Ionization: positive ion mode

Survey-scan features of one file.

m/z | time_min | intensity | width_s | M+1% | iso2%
471.241 | 11.97 | 5.0e1 | 9 | - | -
139.985 | 11.97 | 4.1e1 | 3 | - | -
577.387 | 11.97 | 1.9e1 | 5 | - | -
465.262 | 11.97 | 1.6e1 | 4 | - | -
572.438 | 11.97 | 7.5e1 | 5 | - | -
158.963 | 11.97 | 5.2e1 | 19 | - | -
511.385 | 11.97 | 2.9e1 | 7 | - | -
545.383 | 11.98 | 2.4e1 | 4 | - | -
184.984 | 11.99 | 3.2e1 | 7 | - | -
522.283 | 11.99 | 2.1e1 | 4 | - | -
555.399 | 11.99 | 1.6e1 | 5 | - | -
616.456 | 12.00 | 4.5e1 | 7 | 32 | -
415.220 | 12.00 | 3.5e1 | 6 | - | -
499.402 | 12.00 | 1.8e1 | 4 | - | -
545.370 | 12.01 | 3.0e1 | 5 | - | -
128.951 | 12.01 | 2.3e1 | 16 | - | -
130.966 | 12.01 | 1.7e1 | 6 | - | -
572.433 | 12.02 | 7.4e1 | 3 | - | -
573.429 | 12.02 | 2.7e1 | 6 | - | -
241.884 | 12.02 | 1.8e1 | 6 | - | -
512.408 | 12.03 | 5.7e1 | 8 | - | -
182.963 | 12.03 | 2.1e1 | 4 | - | -
425.360 | 12.04 | 5.0e1 | 3 | - | -
542.425 | 12.04 | 3.1e1 | 7 | - | -
393.324 | 12.04 | 2.9e1 | 4 | - | -
556.429 | 12.04 | 2.9e1 | 6 | - | -
367.319 | 12.04 | 2.0e1 | 3 | - | -
467.356 | 12.05 | 5.4e1 | 7 | - | -
381.332 | 12.05 | 4.8e1 | 5 | - | -
498.398 | 12.06 | 7.4e1 | 4 | - | -
402.286 | 12.06 | 6.6e1 | 3 | - | -
184.989 | 12.06 | 4.7e1 | 6 | - | -
533.362 | 12.06 | 4.3e1 | 4 | - | -
397.340 | 12.06 | 3.5e1 | 4 | - | -
467.360 | 12.07 | 5.4e1 | 9 | - | -
111.522 | 12.07 | 3.0e1 | 5 | - | -
356.159 | 12.07 | 1.4e1 | 5 | - | -
143.961 | 12.08 | 3.4e1 | 19 | - | -
247.223 | 12.08 | 2.0e1 | 7 | - | -
446.318 | 12.08 | 3.6e1 | 6 | - | -
459.326 | 12.09 | 3.6e1 | 6 | - | -
113.015 | 12.09 | 2.2e1 | 32 | - | -
461.298 | 12.09 | 1.3e1 | 4 | - | -
112.521 | 12.11 | 2.0e1 | 4 | - | -
349.291 | 12.12 | 4.9e1 | 7 | - | -
415.303 | 12.13 | 6.6e1 | 14 | - | -
139.989 | 12.13 | 4.5e1 | 11 | - | -
358.267 | 12.13 | 4.5e1 | 2 | - | -
580.284 | 12.13 | 3.1e1 | 6 | - | -
438.376 | 12.14 | 4.2e1 | 6 | 37 | -
436.283 | 12.15 | 4.9e1 | 6 | - | -
393.319 | 12.15 | 4.4e1 | 7 | - | -
277.182 | 12.16 | 7.7e1 | 6 | - | -
371.275 | 12.17 | 4.4e1 | 11 | - | -
349.295 | 12.18 | 5.3e1 | 6 | - | -
456.300 | 12.18 | 3.3e1 | 5 | - | -
337.279 | 12.19 | 3.2e1 | 8 | - | -
161.093 | 12.19 | 2.1e1 | 3 | - | -
394.350 | 12.20 | 5.3e1 | 9 | - | -
597.291 | 12.20 | 4.9e1 | 6 | - | -
598.275 | 12.20 | 3.4e1 | 4 | - | -
140.993 | 12.20 | 2.4e1 | 6 | - | -
145.951 | 12.20 | 1.5e1 | 10 | - | -
371.279 | 12.21 | 5.0e1 | 10 | - | -
595.237 | 12.21 | 2.5e1 | 5 | - | -
296.138 | 12.21 | 2.2e1 | 7 | - | -
513.299 | 12.21 | 1.9e1 | 4 | - | -
437.340 | 12.21 | 1.5e1 | 6 | - | -
433.237 | 12.22 | 3.6e1 | 4 | - | -
276.628 | 12.22 | 1.9e1 | 7 | - | -
297.146 | 12.23 | 2.6e1 | 6 | - | -
355.281 | 12.23 | 1.6e1 | 3 | - | -
597.301 | 12.24 | 4.7e1 | 5 | - | -
139.992 | 12.24 | 4.2e1 | 4 | - | -
444.328 | 12.24 | 1.4e1 | 6 | - | -
518.315 | 12.24 | 3.4e1 | 8 | - | -
537.326 | 12.24 | 2.1e1 | 3 | - | -
449.292 | 12.24 | 2.0e1 | 5 | - | -
405.262 | 12.24 | 1.8e1 | 5 | - | -
471.326 | 12.24 | 1.4e1 | 5 | - | -
545.374 | 12.24 | 1.4e1 | 6 | - | -
544.323 | 12.24 | 1.4e1 | 4 | - | -
263.233 | 12.24 | 1.3e1 | 6 | - | -
438.387 | 12.25 | 1.5e1 | 5 | - | -
184.984 | 12.26 | 3.1e1 | 10 | - | -
277.217 | 12.28 | 3.9e1 | 5 | - | -
143.965 | 12.28 | 2.7e1 | 3 | - | -
295.227 | 12.28 | 2.3e1 | 8 | - | -
100.011 | 12.28 | 1.4e1 | 6 | - | -
140.997 | 12.29 | 2.3e1 | 8 | - | -
415.314 | 12.30 | 1.9e1 | 4 | - | -
186.967 | 12.30 | 3.4e1 | 7 | - | -
524.363 | 12.31 | 3.9e1 | 3 | - | -
433.236 | 12.33 | 4.4e1 | 9 | 37 | -
556.450 | 12.36 | 1.3e1 | 3 | - | -
140.998 | 12.38 | 2.3e1 | 4 | - | -
115.966 | 12.39 | 2.8e1 | 29 | - | -
380.334 | 12.40 | 1.8e1 | 5 | - | -
117.964 | 12.41 | 1.7e1 | 4 | - | -
415.222 | 12.41 | 2.6e1 | 9 | - | -
158.961 | 12.42 | 4.4e1 | 9 | - | -
113.017 | 12.42 | 2.6e1 | 4 | - | -
113.963 | 12.44 | 3.0e1 | 8 | - | -
141.986 | 12.44 | 2.2e1 | 3 | - | -
186.988 | 12.45 | 2.3e1 | 3 | - | -
110.018 | 12.46 | 3.6e1 | 25 | - | -
158.966 | 12.48 | 4.2e1 | 13 | - | -
154.970 | 12.48 | 1.3e1 | 6 | - | -
468.388 | 12.50 | 1.8e1 | 5 | - | -
184.987 | 12.51 | 4.3e1 | 9 | - | -
557.429 | 12.51 | 1.3e1 | 6 | - | -
243.884 | 12.51 | 1.3e1 | 3 | - | -
289.635 | 12.52 | 2.0e1 | 3 | - | -
113.014 | 12.52 | 2.7e1 | 12 | - | -
112.518 | 12.53 | 2.6e1 | 18 | - | -
128.951 | 12.53 | 1.9e1 | 14 | - | -
240.106 | 12.53 | 1.3e1 | 4 | - | -
517.370 | 12.54 | 3.5e1 | 13 | - | -
556.438 | 12.54 | 3.3e1 | 14 | - | -
513.421 | 12.54 | 1.9e1 | 7 | - | -
525.345 | 12.55 | 1.3e1 | 3 | - | -
561.394 | 12.57 | 2.2e1 | 7 | - | -
154.967 | 12.57 | 1.5e1 | 7 | - | -
100.012 | 12.57 | 1.4e1 | 19 | - | -
158.007 | 12.57 | 1.8e1 | 7 | - | -
141.980 | 12.58 | 3.7e1 | 4 | - | -
540.424 | 12.58 | 1.3e1 | 3 | - | -
412.199 | 12.59 | 1.5e1 | 7 | - | -
512.408 | 12.62 | 5.6e1 | 7 | - | -
468.387 | 12.63 | 4.2e1 | 4 | - | -
407.342 | 12.63 | 1.9e1 | 4 | - | -
184.988 | 12.63 | 3.9e1 | 5 | - | -
149.027 | 12.64 | 3.4e1 | 2 | - | -
143.958 | 12.65 | 4.1e1 | 6 | - | -
556.428 | 12.65 | 2.2e1 | 5 | - | -
474.353 | 12.66 | 2.0e1 | 5 | - | -
495.386 | 12.66 | 1.7e1 | 10 | - | -
241.884 | 12.66 | 1.7e1 | 9 | - | -
140.998 | 12.68 | 2.9e1 | 16 | - | -
145.951 | 12.68 | 1.6e1 | 9 | - | -
513.404 | 12.68 | 1.5e1 | 5 | - | -
139.989 | 12.70 | 6.1e1 | 35 | - | -
473.342 | 12.70 | 5.8e1 | 12 | - | -
158.002 | 12.71 | 1.5e1 | 8 | - | -
546.312 | 12.72 | 3.7e1 | 6 | - | -
451.363 | 12.72 | 3.3e1 | 9 | - | -
580.320 | 12.72 | 2.4e1 | 5 | - | -
469.394 | 12.72 | 1.6e1 | 8 | - | -
182.969 | 12.73 | 3.4e1 | 6 | - | -
143.962 | 12.73 | 4.2e1 | 26 | - | -
186.971 | 12.73 | 2.8e1 | 5 | - | -
130.965 | 12.73 | 1.3e1 | 13 | - | -
545.380 | 12.74 | 1.4e1 | 4 | - | -
363.317 | 12.76 | 2.2e1 | 3 | - | -
517.369 | 12.76 | 1.8e1 | 4 | - | -
158.007 | 12.76 | 1.6e1 | 4 | - | -
556.440 | 12.77 | 1.3e1 | 6 | - | -
407.336 | 12.78 | 3.4e1 | 4 | - | -
115.967 | 12.78 | 3.2e1 | 51 | - | -
303.681 | 12.78 | 1.3e1 | 5 | - | -
165.989 | 12.79 | 1.8e1 | 6 | - | -
137.968 | 12.79 | 1.4e1 | 5 | - | -
112.517 | 12.79 | 2.4e1 | 14 | - | -
241.890 | 12.79 | 2.2e1 | 11 | - | -
451.367 | 12.79 | 1.7e1 | 2 | - | -
469.386 | 12.79 | 1.3e1 | 4 | - | -
424.361 | 12.80 | 4.3e1 | 3 | - | -
158.964 | 12.80 | 4.2e1 | 12 | - | -
588.368 | 12.81 | 4.6e1 | 3 | - | -
438.372 | 12.81 | 2.2e1 | 6 | - | -
452.389 | 12.82 | 3.7e1 | 7 | - | -
433.241 | 12.82 | 1.4e1 | 4 | - | -
184.987 | 12.83 | 3.9e1 | 3 | - | -
145.958 | 12.83 | 1.8e1 | 9 | - | -
128.952 | 12.83 | 1.8e1 | 15 | - | -
468.381 | 12.86 | 2.8e1 | 8 | - | -
489.260 | 12.88 | 2.8e1 | 10 | - | -
394.345 | 12.88 | 2.5e1 | 5 | - | -
510.288 | 12.89 | 2.5e1 | 3 | - | -
115.964 | 12.90 | 2.6e1 | 3 | - | -
471.247 | 12.90 | 2.5e1 | 7 | - | -
473.151 | 12.90 | 1.6e1 | 4 | - | -
385.288 | 12.90 | 5.3e1 | 6 | - | -
335.263 | 12.90 | 3.7e1 | 12 | - | -
110.017 | 12.90 | 2.9e1 | 3 | - | -
565.203 | 12.92 | 2.9e1 | 8 | - | -
243.884 | 12.92 | 2.4e1 | 7 | - | -
363.307 | 12.94 | 4.3e1 | 12 | - | -
113.968 | 12.94 | 2.1e1 | 4 | - | -
386.288 | 12.94 | 1.5e1 | 8 | - | -
385.295 | 12.95 | 5.2e1 | 11 | - | -
531.260 | 12.95 | 4.1e1 | 11 | - | -
139.988 | 12.95 | 7.0e1 | 10 | - | -
471.255 | 12.95 | 2.5e1 | 4 | - | -
184.990 | 12.96 | 4.2e1 | 8 | - | -
184.986 | 12.97 | 4.6e1 | 9 | - | -
110.018 | 12.97 | 2.6e1 | 11 | - | -
101.073 | 12.97 | 1.8e1 | 7 | - | -
614.472 | 12.98 | 1.7e1 | 3 | - | -
158.964 | 12.99 | 2.7e1 | 4 | - | -
580.323 | 12.99 | 1.9e1 | 5 | - | -
743.504 | 12.99 | 1.5e1 | 3 | - | -
429.318 | 13.00 | 4.1e1 | 4 | - | -
742.461 | 13.00 | 3.3e1 | 8 | - | -
165.984 | 13.00 | 1.6e1 | 5 | - | -
742.474 | 13.01 | 2.6e1 | 4 | - | -
891.547 | 13.01 | 4.5e1 | 11 | - | -
143.961 | 13.01 | 3.8e1 | 12 | - | -
747.417 | 13.01 | 2.8e1 | 7 | - | -
812.459 | 13.01 | 2.5e1 | 13 | 52 | -
511.357 | 13.01 | 1.6e1 | 6 | - | -
302.980 | 13.01 | 1.3e1 | 4 | - | -
335.265 | 13.02 | 5.8e1 | 5 | 26 | -
531.249 | 13.02 | 3.3e1 | 5 | - | -
334.312 | 13.02 | 2.9e1 | 5 | - | -
464.223 | 13.02 | 2.8e1 | 6 | - | -
975.426 | 13.02 | 1.4e1 | 3 | - | -
588.370 | 13.03 | 3.9e1 | 4 | - | -
141.984 | 13.03 | 2.9e1 | 13 | - | -
694.433 | 13.03 | 2.8e1 | 6 | - | -
115.964 | 13.03 | 2.6e1 | 5 | - | -
113.015 | 13.03 | 2.4e1 | 17 | - | -
408.370 | 13.03 | 2.3e1 | 6 | - | -
589.359 | 13.03 | 1.4e1 | 3 | - | -
182.971 | 13.05 | 3.3e1 | 4 | - | -
363.309 | 13.05 | 2.8e1 | 5 | - | -
473.169 | 13.05 | 1.9e1 | 6 | - | -
927.418 | 13.05 | 1.8e1 | 6 | - | -
241.885 | 13.06 | 2.3e1 | 3 | - | -
622.364 | 13.06 | 2.2e1 | 7 | - | -
929.445 | 13.06 | 1.7e1 | 4 | - | -
901.477 | 13.06 | 1.6e1 | 5 | - | -
335.258 | 13.06 | 4.9e1 | 4 | - | -
466.715 | 13.06 | 2.7e1 | 5 | - | -
341.266 | 13.06 | 2.1e1 | 5 | - | -
693.448 | 13.07 | 4.5e1 | 9 | - | -
588.363 | 13.07 | 3.8e1 | 3 | - | -
113.964 | 13.07 | 3.2e1 | 10 | - | -
408.359 | 13.07 | 3.1e1 | 4 | - | -
468.398 | 13.07 | 2.0e1 | 4 | - | -
158.964 | 13.08 | 3.1e1 | 6 | - | -
145.953 | 13.08 | 2.4e1 | 4 | - | -
141.955 | 13.09 | 2.7e1 | 5 | - | -
101.069 | 13.10 | 2.0e1 | 8 | - | -
140.998 | 13.11 | 3.2e1 | 3 | - | -
364.335 | 13.12 | 2.9e1 | 12 | - | -
545.383 | 13.12 | 7.4e1 | 14 | - | -
465.721 | 13.13 | 5.1e1 | 12 | - | -
747.432 | 13.13 | 2.4e1 | 6 | 75 | -
271.190 | 13.13 | 2.4e1 | 8 | - | -
743.454 | 13.14 | 1.6e1 | 5 | - | -
464.715 | 13.14 | 1.4e1 | 2 | - | -
101.074 | 13.14 | 1.4e1 | 3 | - | -
546.391 | 13.15 | 4.8e1 | 7 | - | -
112.518 | 13.15 | 2.5e1 | 25 | - | -
142.985 | 13.15 | 1.6e1 | 3 | - | -
113.969 | 13.16 | 2.5e1 | 4 | - | -
659.356 | 13.17 | 2.0e1 | 2 | - | -
408.352 | 13.17 | 1.6e1 | 3 | - | -
113.018 | 13.17 | 2.5e1 | 7 | - | -
429.306 | 13.17 | 1.7e1 | 4 | - | -
547.388 | 13.17 | 1.4e1 | 5 | - | -
353.266 | 13.18 | 7.4e1 | 5 | - | -
100.011 | 13.18 | 1.9e1 | 29 | - | -
507.320 | 13.18 | 1.6e1 | 4 | - | -
279.196 | 13.19 | 3.9e1 | 6 | - | -
186.984 | 13.19 | 3.1e1 | 4 | - | -
184.988 | 13.20 | 4.1e1 | 10 | - | -
117.959 | 13.20 | 1.3e1 | 13 | - | -
241.890 | 13.21 | 2.1e1 | 3 | - | -
263.234 | 13.22 | 6.0e1 | 3 | - | -
110.018 | 13.22 | 2.8e1 | 45 | - | -
158.960 | 13.22 | 2.4e1 | 4 | - | -
532.381 | 13.22 | 2.2e1 | 2 | - | -
143.959 | 13.23 | 4.3e1 | 12 | - | -
366.376 | 13.23 | 1.8e1 | 6 | - | -
486.376 | 13.23 | 1.4e1 | 5 | - | -
155.011 | 13.23 | 1.7e1 | 9 | - | -
492.168 | 13.24 | 2.8e1 | 6 | - | -
395.072 | 13.24 | 1.4e1 | 4 | - | -
186.973 | 13.25 | 2.8e1 | 8 | - | -
591.101 | 13.25 | 1.9e1 | 4 | - | -
614.482 | 13.25 | 1.5e1 | 6 | - | -
493.160 | 13.26 | 3.6e1 | 10 | - | -
488.163 | 13.26 | 1.9e1 | 4 | - | -
457.228 | 13.27 | 5.7e1 | 11 | 38 | -
141.985 | 13.27 | 3.1e1 | 3 | - | -
113.965 | 13.27 | 2.5e1 | 29 | - | -
593.088 | 13.27 | 1.6e1 | 3 | - | -
545.375 | 13.27 | 1.6e1 | 4 | - | -
418.243 | 13.28 | 4.8e1 | 12 | - | -
532.363 | 13.28 | 1.4e1 | 3 | - | -
869.488 | 13.29 | 5.3e1 | 6 | - | -
145.952 | 13.29 | 1.9e1 | 4 | - | -
436.253 | 13.30 | 2.8e1 | 9 | - | -
165.985 | 13.30 | 1.7e1 | 2 | - | -
269.173 | 13.30 | 1.4e1 | 3 | - | -
158.962 | 13.31 | 2.1e1 | 4 | - | -
142.990 | 13.31 | 1.5e1 | 3 | - | -
531.382 | 13.32 | 2.0e1 | 4 | - | -
223.989 | 13.32 | 1.8e1 | 5 | - | -
111.520 | 13.33 | 4.8e1 | 31 | - | -
493.167 | 13.34 | 2.1e1 | 5 | - | -
482.399 | 13.35 | 2.7e1 | 5 | - | -
570.461 | 13.35 | 1.3e1 | 3 | - | -
145.956 | 13.36 | 1.9e1 | 3 | - | -
395.076 | 13.36 | 1.3e1 | 4 | - | -
418.251 | 13.37 | 2.6e1 | 4 | - | -
184.986 | 13.38 | 4.9e1 | 19 | - | -
141.961 | 13.39 | 2.7e1 | 6 | - | -
245.232 | 13.39 | 1.4e1 | 4 | - | -
492.179 | 13.39 | 1.4e1 | 4 | - | -
186.975 | 13.39 | 3.0e1 | 3 | - | -
457.221 | 13.40 | 2.5e1 | 5 | - | -
243.890 | 13.41 | 3.1e1 | 4 | - | -
145.953 | 13.42 | 1.6e1 | 3 | - | -
113.016 | 13.44 | 3.1e1 | 14 | - | -
100.015 | 13.44 | 1.8e1 | 2 | - | -
304.975 | 13.45 | 1.8e1 | 3 | - | -
186.973 | 13.47 | 3.3e1 | 3 | - | -
145.959 | 13.47 | 2.3e1 | 9 | - | -
443.333 | 13.48 | 3.1e1 | 7 | - | -
473.260 | 13.49 | 3.8e1 | 3 | 43 | -
291.608 | 13.49 | 2.0e1 | 3 | - | -
113.019 | 13.50 | 3.6e1 | 3 | - | -
112.518 | 13.50 | 3.0e1 | 16 | - | -
100.010 | 13.50 | 1.3e1 | 3 | - | -
184.990 | 13.50 | 3.9e1 | 5 | - | -
271.095 | 13.50 | 3.1e1 | 6 | - | -
580.206 | 13.51 | 1.8e1 | 3 | - | -
263.238 | 13.52 | 2.3e1 | 9 | - | -
579.189 | 13.52 | 1.3e1 | 5 | - | -
537.186 | 13.53 | 4.2e1 | 5 | - | -
313.265 | 13.53 | 3.3e1 | 3 | - | -
158.966 | 13.53 | 2.3e1 | 6 | - | -
482.394 | 13.53 | 1.8e1 | 3 | - | -
457.235 | 13.53 | 1.7e1 | 4 | - | -
473.267 | 13.54 | 5.3e1 | 9 | - | -
417.234 | 13.54 | 4.6e1 | 3 | - | -
140.998 | 13.54 | 3.4e1 | 4 | - | -
536.187 | 13.54 | 3.2e1 | 7 | - | -
542.195 | 13.54 | 1.7e1 | 7 | - | -
947.498 | 13.54 | 1.6e1 | 5 | - | -
142.991 | 13.55 | 2.0e1 | 8 | - | -
540.678 | 13.55 | 1.7e1 | 6 | - | -
291.109 | 13.56 | 1.8e1 | 5 | - | -
509.277 | 13.56 | 4.7e1 | 5 | - | -
888.521 | 13.57 | 2.9e1 | 8 | - | -
713.179 | 13.57 | 1.6e1 | 7 | - | -
640.122 | 13.57 | 1.4e1 | 10 | - | -
529.382 | 13.58 | 3.8e1 | 5 | - | -
894.490 | 13.58 | 1.9e1 | 3 | - | -
893.464 | 13.59 | 2.2e1 | 7 | - | -
464.211 | 13.59 | 1.4e1 | 9 | - | -
537.186 | 13.60 | 5.2e1 | 5 | - | -
511.223 | 13.60 | 4.8e1 | 5 | - | -
1021.439 | 13.60 | 4.7e1 | 4 | - | -
491.276 | 13.61 | 7.1e1 | 13 | - | -
435.247 | 13.61 | 2.8e1 | 5 | - | -
114.014 | 13.61 | 1.4e1 | 6 | - | -
290.609 | 13.61 | 6.7e1 | 14 | - | -
184.988 | 13.61 | 4.9e1 | 5 | - | -
917.505 | 13.61 | 4.7e1 | 13 | - | -
512.217 | 13.61 | 2.8e1 | 10 | 54 | -
514.313 | 13.61 | 1.7e1 | 4 | - | -
578.188 | 13.62 | 3.9e1 | 4 | - | -
987.509 | 13.62 | 3.2e1 | 5 | - | -
893.474 | 13.62 | 2.4e1 | 3 | - | -
781.312 | 13.62 | 2.1e1 | 6 | - | -
492.286 | 13.62 | 2.0e1 | 4 | - | -
1024.473 | 13.62 | 1.4e1 | 7 | - | -
506.247 | 13.63 | 5.1e1 | 7 | - | -
536.184 | 13.63 | 3.9e1 | 4 | - | -
542.187 | 13.63 | 3.3e1 | 6 | - | -
443.338 | 13.63 | 2.8e1 | 5 | - | -
300.973 | 13.63 | 2.5e1 | 13 | - | -
467.275 | 13.63 | 2.2e1 | 6 | - | -
974.455 | 13.63 | 1.6e1 | 5 | - | -
482.381 | 13.63 | 1.5e1 | 3 | - | -
1021.449 | 13.64 | 5.4e1 | 5 | 57 | -
641.111 | 13.64 | 1.7e1 | 7 | - | -
539.677 | 13.64 | 1.6e1 | 5 | - | -
304.976 | 13.65 | 4.3e1 | 6 | - | -
987.525 | 13.65 | 3.5e1 | 5 | - | -
291.605 | 13.65 | 3.4e1 | 8 | - | -
399.309 | 13.65 | 1.3e1 | 5 | - | -
711.200 | 13.66 | 4.6e1 | 6 | - | -
511.225 | 13.67 | 5.3e1 | 5 | - | -
140.993 | 13.67 | 3.4e1 | 4 | - | -
1123.351 | 13.67 | 1.3e1 | 6 | - | -
534.275 | 13.67 | 2.8e1 | 3 | - | -
435.242 | 13.68 | 3.1e1 | 11 | - | -
918.486 | 13.68 | 2.6e1 | 3 | - | -
141.957 | 13.68 | 2.4e1 | 7 | - | -
115.966 | 13.70 | 3.2e1 | 17 | - | -
443.334 | 13.71 | 2.4e1 | 5 | - | -
263.239 | 13.72 | 4.4e1 | 10 | - | -
111.522 | 13.72 | 3.9e1 | 7 | - | -
917.516 | 13.72 | 3.4e1 | 4 | - | -
399.305 | 13.72 | 1.8e1 | 4 | - | -
